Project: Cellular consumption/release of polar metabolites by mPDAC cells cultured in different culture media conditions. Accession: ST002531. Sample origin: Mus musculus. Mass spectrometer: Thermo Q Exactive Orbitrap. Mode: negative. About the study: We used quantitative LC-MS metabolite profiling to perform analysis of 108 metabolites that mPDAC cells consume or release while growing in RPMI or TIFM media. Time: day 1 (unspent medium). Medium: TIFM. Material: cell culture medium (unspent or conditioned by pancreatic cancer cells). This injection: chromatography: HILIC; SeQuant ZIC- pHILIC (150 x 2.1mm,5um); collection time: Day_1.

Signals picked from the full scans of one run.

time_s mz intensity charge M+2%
150 140.920 3.6e4 - -
150 144.963 2.6e4 - -
150 103.041 2.6e4 - -
150 215.094 2.5e4 - -
150 171.068 2.5e4 - -
150 292.202 2.2e4 - -
150 333.114 1.9e4 - -
151 207.014 2.1e5 1 -
151 115.077 1.5e5 - -
151 238.130 1.1e5 - -
151 263.079 6.4e4 - -
151 149.062 4.8e4 - -
151 192.947 4.8e4 - -
151 335.101 4.0e4 - -
151 142.918 3.6e4 - -
151 226.020 3.3e4 - -
151 135.077 3.1e4 - -
151 423.920 2.8e4 - -
152 76.971 1.2e5 - -
152 142.052 3.7e4 - -
152 372.160 2.7e4 - -
152 119.036 2.7e4 - -
152 185.084 2.2e4 - -
153 184.063 3.2e4 - -
155 94.990 2.1e4 - -
155 194.942 2.1e4 - -
155 242.106 2.0e4 - -
156 233.069 1.8e5 1 -
156 145.050 5.3e4 - -
157 170.084 2.1e4 - -
157 334.971 1.9e4 - -
158 161.047 9.0e4 - -
158 411.093 4.0e4 - -
158 485.013 3.3e4 - -
158 201.115 2.8e4 - -
158 164.037 2.3e4 - -
158 140.979 2.1e4 - -
158 159.031 2.1e4 - -
159 407.035 2.1e5 1 -
159 191.021 1.1e5 - -
159 154.949 7.6e4 - -
159 213.966 7.5e4 - -
159 112.987 4.1e4 - -
159 115.004 3.0e4 - -
159 146.989 2.2e4 - -
161 170.998 2.0e5 - -
161 208.936 1.4e5 - -
161 135.046 4.2e4 - -
161 203.004 3.8e4 - -
161 423.947 3.0e4 - -
161 239.999 2.6e4 - -
161 147.031 2.0e4 - -
161 329.057 1.9e4 - -
162 76.971 1.1e5 - -
162 117.930 1.0e5 - -
162 173.996 2.9e4 - -
162 553.724 2.3e4 - -
163 232.927 1.1e5 - -
163 173.959 1.0e5 1 -
163 116.908 3.4e4 - -
163 358.883 3.1e4 - -
163 242.009 2.8e4 - -
163 167.059 2.4e4 - -
163 192.068 2.2e4 - -
163 137.025 2.0e4 - -
164 174.956 7.2e4 - -
164 114.935 5.1e4 - -
164 118.905 3.4e4 - -
164 160.951 2.6e4 - -
164 187.063 2.3e4 - -
165 235.956 1.3e5 - -
165 210.933 5.1e4 - -
165 310.905 3.3e4 - -
165 637.881 2.8e4 - -
165 195.090 1.9e4 - -
167 115.005 3.5e4 - -
167 174.989 2.4e4 - -
167 104.004 2.3e4 - -
168 192.913 1.1e5 - -
168 350.864 7.1e4 - -
168 179.013 6.1e4 - -
168 91.023 4.9e4 - -
168 313.933 2.5e4 - -
169 102.057 5.2e4 - -
169 164.048 4.6e4 - -
169 103.016 2.4e4 - -
169 499.153 2.2e4 - -
169 233.926 2.0e4 - -
170 336.901 1.1e5 1 -
170 298.916 7.2e4 - -
170 94.978 3.7e4 - -
170 134.974 2.4e4 - -
171 78.920 3.1e4 - -
171 307.122 2.3e4 - -
173 139.065 7.9e4 - -
174 274.883 4.5e4 - -
174 116.044 3.3e4 - -
174 94.984 3.2e4 - -
174 398.876 2.6e4 - -
175 196.905 8.4e4 - -
176 176.897 1.9e4 - -
178 351.863 2.1e4 - -
178 83.037 2.0e4 - -
178 290.896 1.9e4 - -
179 252.886 5.7e4 - -
180 178.052 5.1e4 - -
181 360.891 2.3e4 - -
181 297.920 2.1e4 - -
182 254.884 6.8e4 - -
182 414.879 2.5e4 - -
182 423.933 2.1e4 - -
184 241.085 5.4e4 - -
184 194.057 2.6e4 - -
184 116.036 1.9e4 - -
186 860.706 2.2e4 - -
186 299.916 2.1e4 - -
187 77.015 6.3e4 - -
187 118.928 3.2e4 - -
187 178.967 2.1e4 - -
187 429.199 2.0e4 - -
188 98.950 2.0e4 - -
190 76.971 1.1e5 - -
191 197.105 1.3e5 - -
191 137.988 2.0e4 - -
193 334.944 2.1e4 - -
193 159.533 2.0e4 - -
194 188.988 7.6e4 - -
197 163.114 1.1e5 - -
197 152.004 3.7e4 - -
197 637.890 3.1e4 - -
198 137.992 2.6e4 - -
198 341.182 2.0e4 - -
199 94.984 2.9e4 - -
199 662.401 2.1e4 - -
201 124.008 9.8e4 - -
201 164.985 3.8e4 - -
202 423.959 2.3e4 - -
203 132.924 2.1e5 - -
203 86.000 4.2e4 - -
203 159.475 3.5e4 - -
203 75.000 3.3e4 - -
203 163.989 2.1e4 - -
203 75.026 2.0e4 - -
204 91.031 4.4e4 - -
205 141.925 4.3e4 - -
205 380.909 2.7e4 - -
207 143.109 1.1e5 - -
208 108.997 2.4e5 - -
208 163.114 1.5e5 1 -
208 154.089 1.1e5 - -
208 115.077 1.1e5 - -
208 115.922 3.5e4 - -
208 127.012 2.8e4 - -
208 165.042 2.6e4 - -
208 136.045 2.2e4 - -
209 127.062 1.1e5 - -
209 285.128 2.8e4 - -
209 149.062 2.7e4 - -
209 248.082 2.5e4 - -
209 104.004 2.1e4 - -
210 135.046 1.9e5 - -
210 164.048 1.6e5 - -
210 116.935 3.7e4 - -
210 226.020 2.5e4 - -
210 137.968 2.5e4 - -
210 260.131 2.3e4 - -
211 307.122 1.5e5 - -
211 161.047 1.2e5 - -
211 475.161 7.6e4 - -
211 158.084 6.1e4 - -
211 192.068 5.9e4 - -
211 133.088 4.9e4 - -
211 131.072 4.2e4 - -
211 165.051 4.2e4 - -
211 171.068 4.1e4 - -
211 372.160 3.9e4 - -
211 122.039 3.9e4 - -
211 215.116 3.4e4 - -
211 143.072 3.1e4 - -
211 157.052 2.7e4 - -
211 187.063 2.7e4 - -
211 129.078 2.5e4 - -
211 103.041 2.5e4 - -
211 309.104 2.4e4 - -
211 346.092 2.3e4 - -
211 187.075 2.3e4 - -
211 199.099 2.2e4 - -
211 189.078 2.2e4 - -
211 334.947 2.1e4 - -
213 407.035 1.5e5 1 -
213 101.062 5.9e4 - -
213 304.081 5.4e4 - -
213 149.002 3.8e4 - -
213 178.967 3.7e4 - -
213 479.218 2.6e4 - -
213 126.058 2.6e4 - -
213 138.061 2.5e4 - -
213 209.047 2.4e4 - -
213 123.057 2.3e4 - -
213 185.083 2.2e4 - -
